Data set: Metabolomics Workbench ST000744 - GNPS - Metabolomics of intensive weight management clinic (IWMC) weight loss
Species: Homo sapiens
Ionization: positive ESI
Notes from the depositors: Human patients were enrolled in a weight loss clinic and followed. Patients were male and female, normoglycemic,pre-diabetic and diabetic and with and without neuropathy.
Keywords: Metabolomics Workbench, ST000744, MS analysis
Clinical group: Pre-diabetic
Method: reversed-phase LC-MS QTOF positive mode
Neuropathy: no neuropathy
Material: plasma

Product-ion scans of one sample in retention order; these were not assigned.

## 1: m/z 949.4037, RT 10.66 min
949.412/100%, 644.945/25%, 612.895/15%, 645.952/14%, 613.893/9%, 301.142/3%, 643.948/3%, 604.554/2%, 671.585/2%, 611.902/1%, 102.129/1%, 614.887/1%, 646.956/1%, 643.910/1%

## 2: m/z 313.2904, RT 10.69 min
313.289/100%, 149.023/63%, 91.054/50%, 205.087/14%, 163.150/7%, 257.228/6%, 201.162/5%, 149.136/5%, 161.129/4%, 203.177/4%, 147.118/4%, 229.192/4%, 187.029/4%, 105.028/4%, 217.193/4%, 145.100/4%, 95.084/4%, 97.106/3%

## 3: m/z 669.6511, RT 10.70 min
371.360/100%, 370.356/83%, 372.362/48%, 369.350/27%, 161.132/2%, 162.136/2%, 244.217/2%, 147.116/2%, 148.120/2%, 135.116/2%, 149.130/1%, 136.120/1%, 260.248/1%, 259.239/1%, 258.228/1%, 274.260/1%, 652.611/1%, 245.220/1%

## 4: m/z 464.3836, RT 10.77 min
74.097/100%, 431.069/11%, 377.237/7%, 88.111/6%, 341.049/2%

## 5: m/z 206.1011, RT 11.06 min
150.026/100%, 149.024/39%, 164.952/32%, 164.973/32%, 129.956/30%, 188.986/23%, 187.992/19%, 119.025/18%, 171.119/17%, 171.105/13%, 122.033/13%, 150.051/9%, 189.119/8%, 170.972/7%, 169.969/7%, 103.051/6%, 206.098/5%, 88.113/5%

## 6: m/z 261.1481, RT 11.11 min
98.975/100%, 140.003/86%, 261.146/55%, 160.037/52%, 201.051/39%, 99.979/38%, 141.013/24%, 141.003/16%, 159.990/9%, 159.028/9%, 142.019/8%, 142.033/8%

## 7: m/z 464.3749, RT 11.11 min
464.374/100%, 74.098/57%, 341.024/8%, 88.111/7%, 447.126/5%, 429.219/4%, 120.087/2%, 431.092/1%

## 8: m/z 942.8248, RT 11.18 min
643.606/100%, 645.620/55%, 925.869/35%, 671.639/18%, 669.612/17%, 601.517/8%, 369.355/7%, 577.519/5%, 603.534/5%, 601.543/3%, 641.591/3%, 882.578/3%, 623.578/3%, 575.510/2%

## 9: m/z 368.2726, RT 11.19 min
88.113/100%, 368.276/62%, 89.117/44%, 90.119/11%, 323.320/6%, 102.092/4%, 88.078/3%, 199.969/3%, 267.148/3%, 302.130/2%, 281.094/2%, 102.127/1%, 266.964/1%

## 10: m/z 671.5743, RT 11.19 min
671.574/100%, 370.355/20%, 369.353/14%, 303.235/2%, 161.132/1%, 215.181/1%

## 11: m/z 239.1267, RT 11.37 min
163.073/100%, 105.033/48%, 197.093/26%, 80.951/13%, 77.042/12%, 197.151/12%, 102.128/12%, 59.051/9%, 221.134/9%, 221.066/7%, 116.141/7%, 59.062/7%, 160.986/7%, 133.085/7%, 180.978/6%, 155.044/6%, 222.117/5%, 127.052/5%

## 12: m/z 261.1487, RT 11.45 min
98.975/100%, 261.147/78%, 201.063/33%, 140.005/28%, 88.110/22%, 244.100/21%, 99.975/19%, 142.030/16%, 159.001/15%, 160.036/9%, 159.043/9%, 54.985/8%, 242.963/5%, 201.050/5%, 159.992/4%, 159.013/4%, 141.000/4%, 55.001/3%

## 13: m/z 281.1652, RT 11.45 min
151.027/100%, 150.026/84%, 149.023/59%, 281.165/23%, 207.091/16%, 206.089/7%, 205.084/5%, 122.030/4%, 121.028/4%, 123.034/3%, 65.042/2%, 93.034/1%

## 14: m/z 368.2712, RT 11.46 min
88.112/100%, 368.273/62%, 89.115/46%, 323.320/8%, 90.117/6%, 199.973/3%, 102.096/2%, 102.130/2%, 260.974/2%, 333.978/2%, 302.135/2%, 149.026/1%, 238.977/1%, 199.962/1%, 282.978/1%

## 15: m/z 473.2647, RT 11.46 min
473.265/100%, 413.270/45%, 59.062/17%, 378.927/9%, 301.131/8%, 88.112/7%, 415.265/5%, 414.263/4%, 413.245/4%, 102.128/2%

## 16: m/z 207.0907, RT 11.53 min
165.963/100%, 105.029/25%, 80.953/20%, 162.987/16%, 124.939/16%, 151.032/15%, 148.111/14%, 190.067/14%, 188.992/14%, 81.071/11%, 150.030/11%, 121.968/10%, 190.158/8%, 65.926/8%, 152.945/7%, 128.952/7%, 147.111/5%, 134.093/5%

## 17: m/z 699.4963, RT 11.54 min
699.489/100%, 601.517/18%, 579.534/10%, 447.236/1%, 120.966/1%, 429.236/1%

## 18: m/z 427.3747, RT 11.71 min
185.116/100%, 383.177/67%, 105.028/66%, 344.988/62%, 262.979/33%, 315.251/32%, 139.112/21%, 341.126/20%, 149.022/18%, 341.144/17%, 410.340/13%, 203.125/13%, 383.197/13%, 301.150/12%, 128.956/10%, 62.985/10%, 149.014/9%, 341.205/8%

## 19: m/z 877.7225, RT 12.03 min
877.725/100%, 578.523/37%, 604.540/23%, 577.519/19%, 603.536/11%, 860.776/2%, 580.539/1%, 576.508/1%, 575.505/1%, 597.483/1%, 579.527/1%, 860.887/1%

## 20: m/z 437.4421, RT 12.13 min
377.128/100%, 261.042/31%, 437.448/19%, 88.112/18%, 217.053/15%, 378.127/6%, 377.198/5%, 279.054/5%, 235.064/5%, 395.138/5%, 350.342/4%, 160.994/2%, 377.256/2%, 420.326/2%, 256.963/2%, 288.961/1%, 246.991/1%, 321.057/1%
